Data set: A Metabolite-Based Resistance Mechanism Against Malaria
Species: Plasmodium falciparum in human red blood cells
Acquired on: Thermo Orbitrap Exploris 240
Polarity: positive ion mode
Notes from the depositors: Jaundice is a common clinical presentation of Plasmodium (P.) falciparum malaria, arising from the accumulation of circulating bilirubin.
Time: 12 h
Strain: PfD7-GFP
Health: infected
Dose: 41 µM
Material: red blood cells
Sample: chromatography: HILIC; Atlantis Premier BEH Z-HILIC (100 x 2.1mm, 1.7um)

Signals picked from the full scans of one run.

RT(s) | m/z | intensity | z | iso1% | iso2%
785 | 799.1055 | 1.3e5 | - | - | -
785 | 355.2503 | 1.3e5 | - | - | -
785 | 840.1630 | 1.3e5 | - | - | -
785 | 896.4088 | 1.2e5 | - | - | -
785 | 890.4098 | 1.1e5 | - | - | -
785 | 885.5195 | 1.1e5 | - | - | -
785 | 857.5683 | 1.0e5 | - | - | -
785 | 779.7906 | 1.0e5 | - | - | -
785 | 469.1887 | 9.7e4 | - | - | -
785 | 182.1358 | 8.9e4 | - | - | -
785 | 506.9957 | 6.9e4 | - | - | -
785 | 523.1650 | 6.9e4 | - | - | -
786 | 890.8821 | 5.9e5 | 1 | 10 | -
786 | 130.0972 | 5.1e5 | - | - | -
786 | 890.9414 | 4.8e5 | - | - | -
786 | 757.5015 | 1.8e5 | - | - | -
786 | 840.9990 | 1.8e5 | - | - | -
786 | 846.8327 | 1.7e5 | - | - | -
786 | 896.3508 | 1.6e5 | - | - | -
786 | 893.1159 | 1.5e5 | - | - | -
786 | 567.1654 | 1.4e5 | - | - | -
786 | 888.0540 | 1.4e5 | - | - | -
786 | 796.2617 | 1.2e5 | - | - | -
786 | 838.8313 | 1.2e5 | - | - | -
786 | 797.7903 | 1.2e5 | - | - | -
786 | 843.4433 | 1.1e5 | 2 | 66 | -
786 | 889.8218 | 1.0e5 | - | - | -
786 | 796.3676 | 9.9e4 | - | - | -
786 | 893.3531 | 9.0e4 | - | - | -
786 | 838.7761 | 8.9e4 | - | - | -
786 | 112.0867 | 8.8e4 | - | - | -
786 | 857.2679 | 8.6e4 | 2 | 86 | -
786 | 261.1305 | 8.0e4 | - | - | -
786 | 887.1701 | 7.9e4 | - | - | -
786 | 482.4042 | 7.9e4 | - | - | -
786 | 621.3182 | 7.2e4 | - | - | -
786 | 890.1156 | 7.0e4 | - | - | -
786 | 358.1844 | 7.0e4 | - | - | -
786 | 545.1834 | 7.0e4 | - | - | -
786 | 852.2744 | 6.9e4 | - | - | -
787 | 70.0650 | 2.6e5 | - | - | -
787 | 447.2068 | 2.4e5 | - | - | -
787 | 896.7036 | 1.6e5 | - | - | -
787 | 188.1754 | 1.5e5 | - | - | -
787 | 797.4218 | 1.4e5 | - | - | -
787 | 375.2231 | 1.4e5 | - | - | -
787 | 127.0976 | 1.3e5 | - | - | -
787 | 852.4726 | 1.3e5 | - | - | -
787 | 796.7368 | 1.2e5 | - | - | -
787 | 175.1090 | 1.1e5 | - | - | -
787 | 840.4423 | 1.0e5 | - | - | -
787 | 850.2793 | 8.5e4 | - | - | -
787 | 889.8820 | 7.3e4 | - | - | -
787 | 798.2119 | 6.8e4 | - | - | -
788 | 757.1004 | 1.6e5 | - | - | -
788 | 846.8884 | 1.4e5 | - | - | -
788 | 846.6089 | 1.3e5 | 3 | 81 | -
788 | 857.3678 | 1.3e5 | - | - | -
788 | 840.8871 | 9.3e4 | - | - | -
788 | 889.7630 | 8.5e4 | - | - | -
788 | 858.1678 | 7.0e4 | - | - | -
788 | 893.4707 | 6.9e4 | - | - | -
788 | 842.5000 | 6.7e4 | - | - | -
788 | 797.2640 | 3.7e5 | - | - | -
788 | 843.8891 | 1.1e5 | - | - | -
788 | 840.2185 | 1.0e5 | - | - | -
788 | 840.6113 | 9.6e4 | - | - | -
788 | 721.1438 | 9.2e4 | - | - | -
789 | 194.1172 | 4.3e5 | - | - | -
789 | 896.4682 | 1.9e5 | - | - | -
789 | 896.2339 | 7.5e4 | - | - | -
789 | 838.0516 | 6.6e4 | - | - | -
791 | 430.8610 | 2.0e5 | - | - | -
791 | 843.6107 | 1.3e5 | - | - | -
791 | 188.9573 | 1.2e5 | - | - | -
791 | 218.9838 | 1.1e5 | - | - | -
791 | 757.0003 | 8.3e4 | - | - | -
792 | 332.8842 | 8.6e4 | - | - | -
793 | 249.0713 | 1.2e5 | - | - | -
793 | 190.9569 | 9.7e4 | - | - | -
793 | 236.9566 | 7.8e4 | - | - | -
793 | 889.6456 | 7.6e4 | - | - | -
794 | 891.1774 | 1.0e5 | - | - | -
794 | 373.9108 | 8.5e4 | - | - | -
794 | 248.0873 | 8.0e4 | - | - | -
794 | 293.9068 | 7.5e4 | - | - | -
795 | 797.3171 | 3.4e5 | 1 | 11 | -
795 | 308.0637 | 1.8e5 | - | - | -
795 | 799.2114 | 1.3e5 | - | - | -
795 | 508.0020 | 6.9e4 | - | - | -
797 | 891.0002 | 2.9e5 | - | - | -
797 | 841.6674 | 2.6e5 | - | - | -
797 | 144.9819 | 1.1e5 | - | - | -
797 | 842.7209 | 6.8e4 | - | - | -
798 | 841.1110 | 5.0e5 | - | - | -
798 | 799.3689 | 1.3e5 | - | - | -
798 | 358.0293 | 1.2e5 | - | - | -
798 | 841.7781 | 1.1e5 | - | - | -
798 | 889.7631 | 9.1e4 | - | - | -
798 | 275.9340 | 8.5e4 | - | - | -
